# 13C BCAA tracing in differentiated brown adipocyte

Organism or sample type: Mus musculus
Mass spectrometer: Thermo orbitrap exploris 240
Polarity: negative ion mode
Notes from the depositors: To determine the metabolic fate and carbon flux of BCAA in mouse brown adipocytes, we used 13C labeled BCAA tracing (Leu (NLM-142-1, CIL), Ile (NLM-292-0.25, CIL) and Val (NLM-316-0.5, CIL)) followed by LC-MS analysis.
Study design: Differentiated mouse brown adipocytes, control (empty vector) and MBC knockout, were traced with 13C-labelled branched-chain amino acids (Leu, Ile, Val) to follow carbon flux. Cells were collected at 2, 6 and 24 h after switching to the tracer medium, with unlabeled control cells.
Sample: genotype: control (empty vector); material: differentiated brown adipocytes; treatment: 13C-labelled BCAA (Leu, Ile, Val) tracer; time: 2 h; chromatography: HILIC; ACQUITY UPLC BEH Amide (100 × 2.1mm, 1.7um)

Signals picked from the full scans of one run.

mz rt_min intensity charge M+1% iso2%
135.9451 0.94 5.2e5 - - -
112.0041 0.94 3.8e5 - - -
136.0801 0.94 2.9e5 - - -
138.9706 0.94 1.3e5 - - -
120.0204 0.94 8.0e4 - - -
112.9551 0.95 1.1e6 - - -
130.0592 0.95 9.6e5 - - -
143.1078 0.95 8.8e5 - - -
148.0404 0.95 5.1e5 - - -
95.9523 0.95 3.6e5 - - -
362.9902 0.95 3.2e5 - - -
137.9407 0.95 2.5e5 - - -
185.1547 0.95 2.2e5 - - -
351.0104 0.95 1.9e5 - - -
127.0039 0.95 1.9e5 - - -
173.0721 0.95 1.7e5 - - -
205.0718 0.95 1.4e5 - - -
431.9941 0.95 1.3e5 - - -
85.9996 0.95 8.6e4 - - -
202.0867 0.97 1.0e6 - - -
188.9457 0.97 6.6e5 - - -
133.9920 0.97 5.1e5 - - -
190.9426 0.97 4.2e5 - - -
286.1242 0.97 2.1e5 - - -
335.0100 0.97 1.9e5 - - -
281.1340 0.97 1.3e5 - - -
337.0066 0.97 1.3e5 - - -
253.0402 0.97 1.2e5 - - -
406.9722 0.97 9.0e4 - - -
433.9912 0.97 8.6e4 - - -
390.8534 0.97 7.2e4 - - -
203.9625 0.98 6.4e5 - - -
135.0815 0.98 5.2e5 - - -
344.2187 0.98 4.0e5 - - -
133.0692 0.98 3.7e5 - - -
190.9576 0.98 3.1e5 - - -
307.1765 0.98 2.1e5 - - -
188.9606 0.98 2.0e5 - - -
207.0873 0.98 1.7e5 - - -
505.0818 0.98 1.4e5 - - -
184.9382 0.98 1.1e5 - - -
227.9975 0.98 7.2e4 - - -
193.9491 0.99 9.1e5 - - -
135.0805 0.99 7.4e5 - - -
202.0690 0.99 5.6e5 - - -
364.9875 0.99 3.1e5 - - -
182.9888 0.99 2.6e5 - - -
560.9546 0.99 2.5e5 - - -
190.9358 0.99 1.9e5 - - -
340.9961 0.99 1.8e5 - - -
558.9578 0.99 1.6e5 - - -
331.8882 0.99 1.5e5 - - -
346.0129 0.99 1.5e5 - - -
268.0975 0.99 1.2e5 - - -
342.9931 0.99 1.1e5 - - -
562.9517 0.99 1.1e5 - - -
348.0097 0.99 9.7e4 - - -
352.9574 0.99 8.4e4 - - -
202.0904 1.01 4.0e5 - - -
202.0630 1.01 2.0e5 - - -
374.8798 1.01 1.2e5 - - -
357.0070 1.01 8.5e4 - - -
112.0154 1.01 7.9e4 - - -
334.9024 1.02 4.1e5 - - -
332.9052 1.02 3.2e5 - - -
202.0926 1.02 3.1e5 - - -
126.9360 1.02 2.8e5 - - -
188.9398 1.02 1.9e5 - - -
483.9711 1.02 1.8e5 - - -
325.0351 1.02 1.7e5 - - -
204.9244 1.02 1.4e5 - - -
188.9684 1.02 1.2e5 - - -
309.9529 1.02 9.8e4 - - -
327.0322 1.02 8.7e4 - - -
143.0349 1.02 7.1e4 - - -
188.9454 1.04 9.1e5 - - -
190.9427 1.04 6.5e5 - - -
202.0885 1.04 4.6e5 - - -
188.9434 1.04 4.5e5 - - -
88.0040 1.04 4.0e5 - - -
296.0997 1.04 2.2e5 - - -
129.0922 1.04 2.2e5 - - -
355.0102 1.04 1.7e5 - - -
612.8334 1.04 1.5e5 - - -
481.9738 1.04 1.4e5 - - -
257.1759 1.04 1.1e5 - - -
293.1245 1.04 1.1e5 - - -
338.9092 1.04 1.1e5 - - -
292.0151 1.04 1.0e5 - - -
84.0091 1.04 9.9e4 - - -
95.0251 1.04 8.3e4 - - -
289.9031 1.05 4.5e5 - - -
162.9399 1.05 4.1e5 - - -
195.0079 1.05 3.9e5 - - -
85.0295 1.05 2.7e5 - - -
289.9800 1.05 1.4e5 - - -
416.0221 1.05 1.1e5 - - -
154.0371 1.05 1.1e5 - - -
393.8823 1.05 1.0e5 - - -
462.8452 1.05 9.2e4 - - -
119.9939 1.05 8.8e4 - - -
296.0001 1.05 8.4e4 - - -
203.0858 1.07 6.5e5 - - -
416.8661 1.07 6.1e5 - - -
420.8603 1.07 4.5e5 - - -
222.9127 1.07 3.2e5 - - -
277.9235 1.07 2.6e5 - - -
178.9231 1.07 1.4e5 - - -
422.8576 1.07 1.3e5 - - -
489.8642 1.07 1.2e5 - - -
344.9754 1.07 1.2e5 - - -
233.9730 1.07 1.1e5 - - -
330.9807 1.07 1.0e5 - - -
203.0743 1.08 9.1e5 - - -
353.0485 1.08 5.6e5 1 22 -
203.0872 1.08 5.0e5 - - -
224.9097 1.08 2.3e5 - - -
460.8480 1.08 1.5e5 - - -
83.0251 1.08 1.1e5 - - -
296.9689 1.08 8.5e4 - - -
488.8708 1.08 7.3e4 - - -
190.9429 1.10 9.1e5 - - -
291.9004 1.10 3.3e5 - - -
425.9289 1.10 1.7e5 - - -
273.9553 1.10 1.6e5 - - -
334.9169 1.10 1.5e5 - - -
630.8043 1.10 1.1e5 - - -
424.0749 1.10 1.1e5 - - -
247.9137 1.10 1.1e5 - - -
349.2513 1.10 9.6e4 - - -
615.8342 1.10 7.6e4 - - -
418.8633 1.11 7.4e5 1 18 -
406.8834 1.11 4.7e5 1 23 -
188.9607 1.11 4.4e5 - - -
202.0671 1.11 4.2e5 - - -
106.0411 1.11 4.1e5 - - -
384.9013 1.11 3.2e5 - - -
216.9848 1.11 2.6e5 - - -
262.8842 1.11 2.1e5 - - -
188.9631 1.11 2.1e5 - - -
485.8702 1.11 1.5e5 - - -
175.0612 1.11 1.4e5 - - -
149.0245 1.11 1.3e5 - - -
423.9320 1.11 1.2e5 - - -
92.9280 1.11 1.1e5 - - -
594.8332 1.11 1.1e5 - - -
349.8582 1.11 8.7e4 - - -
287.9402 1.11 8.5e4 - - -
293.8979 1.11 8.4e4 - - -
401.8955 1.13 5.5e5 - - -
328.9837 1.13 3.5e5 - - -
121.9441 1.13 2.1e5 - - -
184.9384 1.13 1.0e5 - - -
168.9893 1.13 9.2e4 - - -
407.0310 1.13 9.2e4 - - -
360.9035 1.13 9.1e4 - - -
246.9103 1.14 1.2e6 - - -
80.9168 1.14 1.0e6 - - -
326.9867 1.14 4.8e5 - - -
614.8305 1.14 3.7e5 - - -
264.8814 1.14 1.9e5 - - -
618.8250 1.14 1.2e5 - - -
369.0139 1.14 1.1e5 - - -
458.8512 1.14 1.0e5 - - -
351.0042 1.14 9.6e4 - - -
133.0507 1.14 9.1e4 - - -
346.9403 1.14 8.0e4 - - -
248.9074 1.16 1.1e6 1 9 31
286.9367 1.16 8.0e5 - - -
163.0401 1.16 4.3e5 - - -
616.8277 1.16 3.1e5 - - -
271.9582 1.16 2.5e5 - - -
487.8672 1.16 2.4e5 - - -
336.9132 1.16 2.3e5 - - -
333.8852 1.16 1.8e5 - - -
382.9942 1.16 1.2e5 - - -
213.0155 1.16 9.9e4 - - -
309.1711 1.16 9.3e4 - - -
628.8080 1.16 7.6e4 - - -
284.9397 1.17 1.2e6 - - -
249.1133 1.17 6.2e5 - - -
203.0866 1.17 5.3e5 - - -
202.0689 1.17 4.6e5 - - -
379.9136 1.17 4.0e5 - - -
288.9337 1.17 2.0e5 - - -
323.0098 1.17 1.8e5 - - -
202.0577 1.17 1.7e5 - - -
202.1020 1.17 1.4e5 - - -
184.0287 1.17 1.3e5 - - -
201.0585 1.17 1.2e5 - - -
190.9307 1.17 1.2e5 - - -
280.1228 1.17 1.0e5 - - -
332.9609 1.17 8.9e4 - - -
608.8143 1.17 8.2e4 - - -
97.0044 1.17 8.0e4 - - -
365.0198 1.18 7.5e5 1 18 75
202.0651 1.18 2.3e5 - - -
425.0589 1.18 1.6e5 - - -
213.0347 1.18 1.3e5 - - -
201.9064 1.18 1.0e5 - - -
